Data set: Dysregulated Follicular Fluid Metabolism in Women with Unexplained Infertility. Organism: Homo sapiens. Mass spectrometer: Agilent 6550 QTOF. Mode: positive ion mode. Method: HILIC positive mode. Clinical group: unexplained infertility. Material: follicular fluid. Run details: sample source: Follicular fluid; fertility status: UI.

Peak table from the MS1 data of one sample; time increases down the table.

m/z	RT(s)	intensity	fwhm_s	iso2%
324.1769	104	2.5e3	25	-
254.1036	104	2.4e3	39	-
255.6001	104	2.3e3	26	-
203.1505	104	2.3e3	35	-
166.1205	104	2.3e3	37	-
309.0949	104	2.3e3	57	-
142.0847	104	2.2e3	37	-
437.2361	104	2.2e3	35	-
339.1550	104	2.1e3	22	-
347.1230	104	2.1e3	61	-
227.1199	104	2.0e3	43	-
419.1904	104	1.9e3	34	-
571.4546	104	1.8e3	188	-
424.2267	104	1.8e3	25	-
179.1175	104	1.8e3	29	-
202.1059	104	1.8e3	36	-
615.4802	104	1.8e3	173	-
245.0962	104	1.7e3	25	-
368.4210	104	1.6e3	177	-
399.1769	104	1.6e3	25	-
439.3791	104	1.6e3	37	-
594.5942	104	1.5e3	33	-
780.4384	104	1.4e3	27	-
172.1663	108	7.3e3	34	-
168.1103	108	5.8e3	41	-
453.3392	108	5.2e3	41	-
371.3231	108	3.9e3	34	-
246.1311	108	3.7e3	22	-
295.0203	108	2.5e3	37	-
201.1581	108	1.7e3	29	-
394.2023	108	1.6e3	29	-
314.7758	108	1.5e3	53	-
225.1314	108	1.5e3	42	-
226.1346	108	1.4e3	22	-
207.1196	108	1.2e3	35	-
475.3208	114	4.8e3	20	-
707.4849	114	3.8e3	57	-
151.0592	114	3.8e3	17	-
311.1234	114	3.0e3	29	-
309.2354	114	2.9e3	39	-
